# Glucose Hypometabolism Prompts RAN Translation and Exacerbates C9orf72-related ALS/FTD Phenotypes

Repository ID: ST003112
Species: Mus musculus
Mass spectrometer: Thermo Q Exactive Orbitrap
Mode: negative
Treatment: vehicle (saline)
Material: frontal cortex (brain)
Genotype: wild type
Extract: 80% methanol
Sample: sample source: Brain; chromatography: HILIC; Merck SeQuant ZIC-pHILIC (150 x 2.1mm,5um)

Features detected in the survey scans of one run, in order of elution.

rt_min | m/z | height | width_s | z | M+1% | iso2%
7.74 | 124.004 | 8.4e4 | 14 | - | - | -
7.74 | 393.101 | 5.2e4 | 11 | - | - | -
7.74 | 165.040 | 3.8e4 | 33 | - | - | -
7.74 | 174.954 | 3.8e4 | 28 | - | - | -
7.74 | 447.159 | 3.7e4 | 9 | - | - | -
7.74 | 154.947 | 3.5e4 | 29 | - | - | -
7.74 | 489.190 | 3.3e4 | 6 | - | - | -
7.74 | 320.062 | 3.3e4 | 23 | - | - | -
7.74 | 232.924 | 2.9e4 | 23 | - | - | -
7.74 | 190.008 | 2.6e4 | 41 | - | - | -
7.74 | 202.012 | 2.6e4 | 20 | - | - | -
7.76 | 131.057 | 3.3e5 | 11 | - | - | -
7.76 | 266.085 | 1.5e5 | 11 | - | - | -
7.76 | 241.063 | 1.1e5 | 14 | - | - | -
7.76 | 407.175 | 7.6e4 | 14 | - | - | -
7.76 | 328.045 | 6.8e4 | 11 | - | - | -
7.76 | 395.116 | 5.9e4 | 9 | - | - | -
7.76 | 305.023 | 5.5e4 | 55 | - | - | -
7.76 | 116.972 | 5.1e4 | 42 | - | - | -
7.76 | 377.106 | 4.8e4 | 8 | - | - | -
7.76 | 218.006 | 4.7e4 | 87 | - | - | -
7.76 | 407.187 | 4.6e4 | 6 | - | - | -
7.76 | 71.025 | 4.5e4 | 7 | - | - | -
7.76 | 549.211 | 3.9e4 | 7 | - | - | -
7.76 | 347.154 | 3.2e4 | 13 | - | - | -
7.78 | 239.066 | 3.3e5 | 12 | - | - | -
7.78 | 89.046 | 3.1e5 | 5 | - | - | -
7.78 | 89.002 | 2.0e5 | 6 | - | - | -
7.78 | 345.114 | 1.4e5 | 12 | - | - | -
7.78 | 289.037 | 1.1e5 | 10 | - | - | -
7.78 | 427.117 | 7.8e4 | 10 | - | - | -
7.78 | 217.083 | 7.7e4 | 9 | - | - | -
7.78 | 225.060 | 6.5e4 | 11 | - | - | -
7.78 | 467.208 | 6.1e4 | 7 | - | - | -
7.78 | 299.006 | 5.6e4 | 42 | - | - | -
7.78 | 264.108 | 5.6e4 | 10 | - | - | -
7.78 | 141.030 | 4.4e4 | 9 | - | - | -
7.78 | 348.952 | 4.3e4 | 10 | - | - | -
7.78 | 171.020 | 4.2e4 | 104 | - | - | -
7.78 | 213.004 | 3.9e4 | 6 | - | - | -
7.78 | 283.068 | 3.2e4 | 10 | - | - | -
7.78 | 274.112 | 2.8e4 | 7 | - | - | -
7.81 | 146.082 | 1.1e5 | 10 | - | - | -
7.81 | 290.983 | 1.0e5 | 9 | - | - | -
7.81 | 385.025 | 9.6e4 | 6 | - | - | -
7.81 | 211.008 | 7.7e4 | 18 | - | - | -
7.81 | 367.014 | 6.3e4 | 7 | - | - | -
7.81 | 271.975 | 5.2e4 | 7 | - | - | -
7.83 | 128.072 | 1.2e5 | 10 | - | - | -
7.83 | 177.957 | 7.3e4 | 21 | - | - | -
7.83 | 135.027 | 4.9e4 | 19 | - | - | -
7.85 | 233.077 | 1.1e5 | 10 | - | - | -
7.85 | 143.046 | 7.2e4 | 10 | - | - | -
7.85 | 272.972 | 5.5e4 | 23 | - | - | -
7.89 | 293.033 | 2.6e5 | 9 | - | - | -
7.89 | 310.114 | 1.3e5 | 12 | - | - | -
7.89 | 277.024 | 9.1e4 | 11 | - | - | -
7.89 | 222.011 | 8.3e4 | 6 | - | - | -
7.89 | 323.132 | 3.6e4 | 6 | - | - | -
7.91 | 192.998 | 1.7e5 | 11 | - | - | -
7.91 | 133.031 | 1.4e5 | 9 | - | - | -
7.91 | 298.989 | 1.1e5 | 16 | - | - | -
7.91 | 217.011 | 8.7e4 | 9 | - | - | -
7.95 | 186.973 | 2.5e5 | 15 | - | - | -
7.95 | 185.012 | 2.4e5 | 16 | - | - | -
7.95 | 114.024 | 1.9e5 | 16 | - | - | -
7.95 | 280.067 | 1.6e5 | 13 | - | - | -
7.95 | 300.112 | 1.0e5 | 11 | - | - | -
7.97 | 112.999 | 3.0e5 | 531 | - | - | -
7.97 | 126.998 | 2.5e5 | 12 | - | - | -
7.97 | 925.706 | 1.6e5 | 15 | - | - | -
7.97 | 122.025 | 1.5e5 | 17 | - | - | -
7.97 | 187.108 | 1.5e5 | 10 | - | - | -
7.97 | 231.036 | 4.5e4 | 16 | - | - | -
7.97 | 185.977 | 4.1e4 | 15 | - | - | -
7.99 | 71.014 | 4.1e5 | 17 | - | - | -
7.99 | 207.051 | 1.9e5 | 47 | - | - | -
7.99 | 190.049 | 5.8e4 | 17 | - | - | -
8.01 | 262.989 | 1.6e5 | 22 | - | - | -
8.01 | 187.001 | 9.9e4 | 11 | - | - | -
8.03 | 287.989 | 3.2e5 | 22 | - | - | -
8.03 | 247.013 | 2.0e5 | 18 | - | - | -
8.03 | 269.979 | 1.8e5 | 23 | - | - | -
8.03 | 366.963 | 8.5e4 | 12 | - | - | -
8.03 | 175.041 | 4.3e4 | 14 | - | - | -
8.05 | 119.033 | 2.5e5 | 5 | - | - | -
8.05 | 289.985 | 1.5e5 | 19 | - | - | -
8.05 | 198.075 | 3.9e4 | 6 | - | - | -
8.09 | 130.022 | 1.0e5 | 11 | - | - | -
8.09 | 217.035 | 7.4e4 | 10 | - | - | -
8.09 | 348.953 | 5.8e4 | 7 | - | - | -
8.09 | 232.924 | 3.5e4 | 13 | - | - | -
8.11 | 311.098 | 2.4e5 | 10 | - | - | -
8.11 | 364.087 | 1.1e5 | 16 | - | - | -
8.11 | 417.146 | 1.0e5 | 11 | - | - | -
8.11 | 256.095 | 7.2e4 | 6 | - | - | -
8.11 | 196.059 | 5.9e4 | 10 | - | - | -
8.11 | 446.090 | 5.4e4 | 6 | - | - | -
8.11 | 74.025 | 5.3e4 | 8 | - | - | -
8.11 | 171.139 | 5.2e4 | 8 | - | - | -
8.11 | 128.072 | 5.1e4 | 5 | - | - | -
8.13 | 275.122 | 3.0e5 | 11 | - | - | -
8.13 | 365.153 | 2.8e5 | 12 | - | - | -
8.13 | 190.014 | 2.1e5 | 29 | - | - | -
8.13 | 283.078 | 1.5e5 | 13 | - | - | -
8.13 | 203.090 | 1.4e5 | 12 | - | - | -
8.13 | 372.116 | 1.1e5 | 12 | - | - | -
8.13 | 558.213 | 7.2e4 | 6 | - | - | -
8.13 | 174.955 | 6.7e4 | 13 | - | - | -
8.13 | 228.009 | 5.6e4 | 14 | - | - | -
8.13 | 499.148 | 5.4e4 | 5 | - | - | -
8.15 | 215.089 | 1.6e5 | 12 | - | - | -
8.15 | 338.117 | 1.2e5 | 10 | - | - | -
8.15 | 313.096 | 9.1e4 | 7 | - | - | -
8.15 | 215.993 | 6.8e4 | 14 | - | - | -
8.15 | 125.900 | 6.1e4 | 6 | - | - | -
8.15 | 83.025 | 5.5e4 | 27 | - | - | -
8.15 | 479.207 | 5.5e4 | 5 | - | - | -
8.15 | 390.185 | 5.2e4 | 5 | - | - | -
8.15 | 131.057 | 5.0e4 | 6 | - | - | -
8.17 | 235.953 | 1.3e5 | 13 | - | - | -
8.17 | 208.934 | 1.1e5 | 16 | - | - | -
8.17 | 127.003 | 5.9e4 | 13 | - | - | -
8.17 | 381.031 | 5.8e4 | 14 | - | - | -
8.17 | 159.030 | 5.1e4 | 7 | - | - | -
8.17 | 152.035 | 4.6e4 | 8 | - | - | -
8.17 | 364.052 | 4.0e4 | 7 | - | - | -
8.17 | 313.931 | 3.8e4 | 7 | - | - | -
8.19 | 208.986 | 3.4e5 | 22 | 1 | 5 | 38
8.19 | 226.012 | 2.0e5 | 31 | - | - | -
8.19 | 227.999 | 1.2e5 | 28 | - | - | -
8.19 | 161.009 | 7.7e4 | 16 | - | - | -
8.19 | 235.039 | 7.3e4 | 8 | - | - | -
8.19 | 196.073 | 5.9e4 | 8 | - | - | -
8.19 | 256.019 | 4.9e4 | 14 | - | - | -
8.19 | 290.051 | 4.1e4 | 5 | - | - | -
8.19 | 220.082 | 4.1e4 | 8 | - | - | -
8.19 | 401.057 | 3.2e4 | 8 | - | - | -
8.21 | 686.141 | 1.6e5 | 11 | 1 | 23 | -
8.21 | 249.078 | 1.4e5 | 10 | - | - | -
8.21 | 127.040 | 5.9e4 | 12 | - | - | -
8.21 | 194.905 | 4.0e4 | 16 | - | - | -
8.21 | 138.987 | 3.1e4 | 11 | - | - | -
8.21 | 88.012 | 2.9e4 | 55 | - | - | -
8.23 | 187.038 | 1.0e5 | 8 | - | - | -
8.23 | 151.017 | 6.0e4 | 12 | - | - | -
8.23 | 181.009 | 4.9e4 | 13 | - | - | -
8.23 | 273.038 | 4.5e4 | 10 | - | - | -
8.23 | 229.996 | 4.1e4 | 23 | - | - | -
8.23 | 248.082 | 3.3e4 | 7 | - | - | -
8.23 | 299.086 | 3.1e4 | 10 | - | - | -
8.25 | 89.001 | 2.6e5 | 6 | - | - | -
8.25 | 211.082 | 2.1e5 | 12 | 1 | 12 | -
8.25 | 409.109 | 6.0e4 | 10 | - | - | -
8.25 | 237.008 | 3.8e4 | 8 | - | - | -
8.25 | 287.007 | 3.6e4 | 10 | - | - | -
8.25 | 255.035 | 3.6e4 | 6 | - | - | -
8.27 | 204.087 | 8.7e4 | 11 | - | - | -
8.27 | 125.900 | 6.7e4 | 8 | - | - | -
8.27 | 140.968 | 6.5e4 | 13 | - | - | -
8.27 | 404.164 | 4.4e4 | 6 | - | - | -
8.27 | 88.934 | 4.2e4 | 8 | - | - | -
8.27 | 215.025 | 3.7e4 | 6 | - | - | -
8.27 | 202.026 | 3.2e4 | 10 | - | - | -
8.27 | 159.077 | 3.1e4 | 10 | - | - | -
8.27 | 445.205 | 2.9e4 | 8 | - | - | -
8.27 | 391.099 | 2.7e4 | 7 | - | - | -
8.29 | 122.025 | 1.5e5 | 14 | - | - | -
8.29 | 177.034 | 1.1e5 | 18 | - | - | -
8.29 | 174.992 | 1.1e5 | 33 | - | - | -
8.29 | 357.089 | 8.9e4 | 13 | - | - | -
8.29 | 218.006 | 5.1e4 | 18 | - | - | -
8.29 | 241.093 | 3.8e4 | 10 | - | - | -
8.29 | 154.051 | 3.7e4 | 121 | - | - | -
8.29 | 149.944 | 3.4e4 | 17 | - | - | -
8.29 | 252.145 | 3.3e4 | 12 | - | - | -
8.29 | 108.045 | 3.0e4 | 17 | - | - | -
8.29 | 369.116 | 2.9e4 | 10 | - | - | -
8.31 | 280.103 | 1.9e5 | 11 | 1 | 8 | -
8.31 | 147.066 | 7.1e4 | 13 | - | - | -
8.31 | 151.076 | 6.3e4 | 13 | - | - | -
8.31 | 143.021 | 4.5e4 | 11 | - | - | -
8.31 | 271.068 | 3.4e4 | 7 | - | - | -
8.31 | 172.061 | 3.0e4 | 11 | - | - | -
8.31 | 326.018 | 3.0e4 | 6 | - | - | -
8.31 | 153.002 | 2.6e4 | 8 | - | - | -
8.33 | 322.114 | 1.5e5 | 13 | 1 | 8 | -
8.33 | 344.029 | 1.1e5 | 12 | - | - | -
8.33 | 129.032 | 8.0e4 | 16 | - | - | -
8.33 | 127.998 | 7.3e4 | 7 | - | - | -
8.33 | 154.087 | 5.3e4 | 111 | - | - | -
8.33 | 325.967 | 4.6e4 | 6 | - | - | -
8.33 | 311.062 | 4.6e4 | 6 | - | - | -
8.33 | 150.017 | 4.3e4 | 7 | - | - | -
8.33 | 120.035 | 4.2e4 | 28 | - | - | -
8.33 | 292.031 | 3.2e4 | 14 | - | - | -
8.33 | 240.049 | 2.8e4 | 8 | - | - | -
8.33 | 286.024 | 2.6e4 | 7 | - | - | -
8.33 | 171.041 | 2.6e4 | 11 | - | - | -
8.35 | 303.060 | 3.3e5 | 14 | - | - | -
8.35 | 201.025 | 2.7e5 | 44 | - | - | -
8.35 | 210.038 | 2.4e5 | 14 | 1 | 11 | -
8.35 | 176.056 | 1.1e5 | 12 | - | - | -
8.35 | 108.020 | 9.7e4 | 18 | - | - | -
8.35 | 147.946 | 6.1e4 | 28 | - | - | -
8.35 | 147.020 | 5.0e4 | 87 | - | - | -
8.35 | 315.032 | 5.0e4 | 14 | - | - | -
8.35 | 257.078 | 4.0e4 | 10 | - | - | -
8.35 | 224.023 | 3.6e4 | 12 | - | - | -
8.35 | 141.011 | 2.7e4 | 8 | - | - | -
8.35 | 139.040 | 2.3e4 | 10 | - | - | -
8.37 | 325.041 | 2.2e5 | 14 | 1 | 6 | -
8.37 | 279.059 | 1.0e5 | 11 | - | - | -
8.37 | 240.969 | 4.6e4 | 16 | - | - | -
8.37 | 292.041 | 4.4e4 | 12 | - | - | -
8.37 | 337.014 | 2.9e4 | 11 | - | - | -
8.37 | 354.045 | 2.7e4 | 8 | - | - | -
8.37 | 391.020 | 2.5e4 | 16 | - | - | -
8.37 | 113.061 | 2.3e4 | 13 | - | - | -
8.37 | 281.065 | 2.3e4 | 11 | - | - | -
8.39 | 319.078 | 2.4e5 | 18 | 1 | 18 | -
8.39 | 142.020 | 1.8e5 | 31 | - | - | -
8.39 | 151.032 | 1.5e5 | 18 | - | - | -
8.39 | 151.034 | 5.4e4 | 18 | - | - | -
8.39 | 476.196 | 4.8e4 | 7 | - | - | -
8.39 | 113.036 | 3.9e4 | 13 | - | - | -
8.39 | 141.030 | 3.8e4 | 25 | - | - | -
8.39 | 187.108 | 3.7e4 | 12 | - | - | -
8.39 | 95.025 | 3.7e4 | 24 | - | - | -
8.39 | 361.063 | 2.7e4 | 11 | - | - | -
8.41 | 407.175 | 2.9e5 | 11 | 1 | 15 | -
8.41 | 321.051 | 8.2e4 | 7 | - | - | -
8.41 | 150.976 | 7.3e4 | 16 | - | - | -
8.41 | 125.900 | 6.6e4 | 10 | - | - | -
8.41 | 347.154 | 5.8e4 | 12 | - | - | -
8.41 | 158.910 | 4.1e4 | 22 | - | - | -
8.41 | 304.063 | 3.8e4 | 13 | - | - | -
8.41 | 92.975 | 3.7e4 | 11 | - | - | -
8.41 | 152.035 | 3.6e4 | 10 | - | - | -
8.41 | 128.044 | 2.8e4 | 8 | - | - | -
8.41 | 92.032 | 2.7e4 | 12 | - | - | -
8.41 | 151.036 | 2.5e4 | 10 | - | - | -
8.41 | 242.966 | 2.3e4 | 14 | - | - | -
8.43 | 307.043 | 3.7e5 | 7 | 1 | 12 | -
8.43 | 347.036 | 2.7e5 | 7 | 1 | 16 | -
8.43 | 189.004 | 1.8e5 | 28 | - | - | -
8.43 | 170.997 | 8.8e4 | 25 | - | - | -
8.43 | 343.053 | 7.4e4 | 18 | - | - | -
8.43 | 128.075 | 4.3e4 | 12 | - | - | -
8.43 | 328.975 | 4.3e4 | 6 | - | - | -
8.43 | 329.026 | 3.1e4 | 8 | - | - | -
8.43 | 142.014 | 2.9e4 | 16 | - | - | -
8.43 | 276.931 | 2.8e4 | 11 | - | - | -
8.45 | 144.066 | 1.2e5 | 68 | - | - | -
8.45 | 156.912 | 7.0e4 | 25 | - | - | -
8.45 | 218.140 | 5.1e4 | 8 | - | - | -
8.45 | 166.054 | 4.9e4 | 77 | - | - | -
8.45 | 221.024 | 4.4e4 | 27 | - | - | -
8.45 | 289.140 | 3.8e4 | 8 | - | - | -
8.45 | 115.076 | 3.5e4 | 6 | - | - | -
8.45 | 379.977 | 3.4e4 | 7 | - | - | -
8.45 | 210.931 | 3.0e4 | 5 | - | - | -
8.45 | 401.057 | 2.6e4 | 7 | - | - | -
8.45 | 170.082 | 2.3e4 | 27 | - | - | -
8.45 | 312.131 | 2.2e4 | 5 | - | - | -
8.47 | 89.047 | 3.9e5 | 10 | - | - | -
8.47 | 302.122 | 7.6e4 | 8 | - | - | -
8.47 | 250.129 | 5.0e4 | 11 | - | - | -
8.47 | 324.991 | 2.4e4 | 10 | - | - | -
8.49 | 131.010 | 7.0e4 | 7 | - | - | -
8.49 | 339.105 | 6.1e4 | 6 | - | - | -
8.49 | 183.027 | 4.0e4 | 6 | - | - | -
8.49 | 412.109 | 2.3e4 | 6 | - | - | -
8.51 | 256.059 | 8.2e4 | 12 | - | - | -
8.51 | 372.116 | 7.0e4 | 12 | - | - | -
8.51 | 125.900 | 6.3e4 | 10 | - | - | -
8.51 | 379.099 | 5.1e4 | 11 | - | - | -
8.51 | 258.056 | 4.2e4 | 8 | - | - | -
8.51 | 376.099 | 2.5e4 | 5 | - | - | -
8.53 | 349.125 | 3.9e5 | 7 | 1 | 12 | -
8.53 | 174.012 | 1.2e5 | 21 | 1 | 17 | -
8.53 | 303.054 | 8.6e4 | 5 | - | - | -
8.53 | 361.089 | 6.4e4 | 9 | - | - | -
8.53 | 189.088 | 5.2e4 | 11 | - | - | -
8.53 | 219.098 | 4.1e4 | 10 | - | - | -
8.53 | 338.109 | 3.9e4 | 7 | - | - | -
8.53 | 204.124 | 3.6e4 | 10 | - | - | -
8.53 | 217.119 | 3.5e4 | 6 | - | - | -
8.53 | 253.093 | 3.0e4 | 13 | - | - | -
8.53 | 112.012 | 2.9e4 | 9 | - | - | -
8.55 | 175.024 | 2.7e5 | 9 | 1 | 9 | -
8.55 | 220.082 | 2.4e5 | 6 | - | - | -
8.55 | 280.103 | 2.2e5 | 7 | - | - | -
8.55 | 347.025 | 1.6e5 | 9 | 1 | 13 | -
8.55 | 263.040 | 1.2e5 | 6 | - | - | -
8.55 | 252.145 | 9.6e4 | 6 | - | - | -
8.55 | 308.098 | 9.2e4 | 9 | - | - | -
8.55 | 310.114 | 8.5e4 | 6 | - | - | -
8.55 | 364.052 | 7.0e4 | 9 | - | - | -
8.55 | 100.040 | 5.1e4 | 9 | - | - | -
8.55 | 223.082 | 5.1e4 | 12 | - | - | -
8.55 | 238.129 | 5.0e4 | 6 | - | - | -
8.55 | 250.057 | 3.6e4 | 7 | - | - | -
8.55 | 180.033 | 3.6e4 | 6 | - | - | -
8.55 | 245.150 | 3.0e4 | 8 | - | - | -
8.55 | 132.066 | 2.9e4 | 6 | - | - | -
8.55 | 269.075 | 2.8e4 | 6 | - | - | -
8.55 | 113.991 | 2.6e4 | 7 | - | - | -
8.55 | 343.114 | 2.6e4 | 5 | - | - | -
8.57 | 209.066 | 9.1e4 | 9 | - | - | -
8.57 | 198.090 | 6.4e4 | 6 | - | - | -
8.57 | 266.088 | 5.8e4 | 7 | - | - | -
8.57 | 225.109 | 5.4e4 | 6 | - | - | -
8.57 | 283.029 | 4.8e4 | 6 | - | - | -
8.57 | 169.062 | 4.3e4 | 13 | - | - | -
8.57 | 83.014 | 4.3e4 | 13 | - | - | -
8.57 | 173.093 | 4.3e4 | 6 | - | - | -
8.57 | 269.087 | 4.2e4 | 6 | - | - | -
8.57 | 145.062 | 4.0e4 | 9 | - | - | -
8.57 | 294.130 | 3.6e4 | 5 | - | - | -
8.57 | 408.162 | 3.4e4 | 6 | - | - | -
8.57 | 172.025 | 3.1e4 | 23 | - | - | -
8.57 | 143.046 | 3.0e4 | 29 | - | - | -
8.57 | 125.072 | 2.7e4 | 4 | - | - | -
8.57 | 118.014 | 2.6e4 | 11 | - | - | -
8.57 | 206.030 | 2.3e4 | 11 | - | - | -
8.59 | 343.187 | 1.5e5 | 10 | - | - | -
8.59 | 253.050 | 3.9e4 | 10 | - | - | -
8.59 | 401.156 | 3.6e4 | 7 | - | - | -
8.59 | 180.059 | 3.0e4 | 11 | - | - | -
8.59 | 113.989 | 2.6e4 | 62 | - | - | -
8.59 | 479.207 | 2.6e4 | 12 | - | - | -
8.59 | 184.074 | 2.6e4 | 5 | - | - | -
8.61 | 354.083 | 8.5e4 | 10 | - | - | -
8.61 | 228.084 | 6.3e4 | 10 | - | - | -
8.61 | 367.135 | 3.1e4 | 6 | - | - | -
8.61 | 272.026 | 3.0e4 | 17 | - | - | -
8.63 | 329.171 | 8.4e4 | 9 | - | - | -
8.63 | 272.062 | 7.7e4 | 9 | - | - | -
8.63 | 372.093 | 5.8e4 | 10 | - | - | -
8.63 | 668.342 | 5.4e4 | 21 | - | - | -
8.63 | 249.055 | 3.7e4 | 12 | - | - | -
8.63 | 195.051 | 3.2e4 | 21 | - | - | -
8.63 | 236.041 | 2.7e4 | 23 | - | - | -
8.63 | 464.240 | 2.7e4 | 6 | - | - | -
8.65 | 214.022 | 2.5e5 | 9 | - | - | -
8.65 | 143.991 | 8.9e4 | 17 | - | - | -
8.65 | 80.975 | 8.0e4 | 21 | - | - | -
8.65 | 346.162 | 4.3e4 | 11 | - | - | -
8.65 | 89.140 | 3.7e4 | 6 | - | - | -
8.65 | 195.044 | 3.3e4 | 10 | - | - | -
8.65 | 150.019 | 3.2e4 | 89 | - | - | -
8.65 | 123.989 | 3.1e4 | 12 | - | - | -
8.65 | 360.130 | 2.9e4 | 14 | - | - | -
8.65 | 141.985 | 2.4e4 | 23 | - | - | -
8.65 | 128.959 | 2.4e4 | 17 | - | - | -
8.65 | 172.994 | 2.4e4 | 14 | - | - | -
8.67 | 253.031 | 3.9e5 | 15 | 1 | 9 | -
8.67 | 262.069 | 1.6e5 | 16 | 1 | 12 | -
8.67 | 256.086 | 1.1e5 | 23 | - | - | -
8.67 | 188.972 | 6.8e4 | 16 | - | - | -
8.67 | 330.057 | 3.3e4 | 12 | - | - | -
8.67 | 199.072 | 3.1e4 | 12 | - | - | -
8.67 | 299.073 | 2.9e4 | 6 | - | - | -
8.67 | 278.043 | 2.6e4 | 9 | - | - | -
8.69 | 242.052 | 3.5e5 | 12 | 1 | 7 | 13
8.69 | 202.987 | 2.7e5 | 23 | - | - | -
8.69 | 265.044 | 1.0e5 | 9 | - | - | -
8.69 | 383.122 | 1.0e5 | 9 | - | - | -
8.69 | 344.072 | 4.9e4 | 16 | - | - | -
8.69 | 163.040 | 4.7e4 | 20 | - | - | -
8.69 | 129.976 | 4.1e4 | 12 | - | - | -
8.69 | 668.844 | 3.9e4 | 15 | - | - | -
8.69 | 209.004 | 3.8e4 | 30 | - | - | -
8.69 | 201.113 | 3.5e4 | 16 | - | - | -
8.69 | 271.042 | 2.7e4 | 11 | - | - | -
8.69 | 160.977 | 2.6e4 | 19 | - | - | -
8.69 | 405.104 | 2.3e4 | 10 | - | - | -
8.71 | 187.010 | 1.1e5 | 21 | - | - | -
8.71 | 248.054 | 1.0e5 | 12 | - | - | -
8.71 | 231.023 | 8.5e4 | 10 | - | - | -
8.71 | 225.061 | 8.3e4 | 21 | - | - | -
8.71 | 236.953 | 6.6e4 | 12 | - | - | -
8.71 | 263.999 | 5.4e4 | 17 | - | - | -
8.71 | 203.067 | 5.3e4 | 15 | - | - | -
8.71 | 118.918 | 3.9e4 | 12 | - | - | -
8.71 | 237.025 | 2.7e4 | 31 | - | - | -
8.71 | 255.012 | 2.6e4 | 26 | - | - | -
8.73 | 163.025 | 2.9e5 | 26 | 1 | 6 | -
8.73 | 313.931 | 1.4e5 | 14 | - | - | -
8.73 | 125.900 | 7.1e4 | 26 | - | - | -
8.73 | 142.975 | 6.9e4 | 27 | - | - | -
8.73 | 193.035 | 5.9e4 | 24 | - | - | -
8.73 | 320.011 | 5.0e4 | 14 | - | - | -
8.73 | 237.950 | 4.4e4 | 11 | - | - | -
8.73 | 254.029 | 4.1e4 | 15 | - | - | -
8.73 | 82.972 | 3.6e4 | 22 | - | - | -
8.73 | 128.040 | 3.2e4 | 26 | - | - | -
8.73 | 196.011 | 2.5e4 | 16 | - | - | -
8.73 | 326.110 | 2.4e4 | 21 | - | - | -
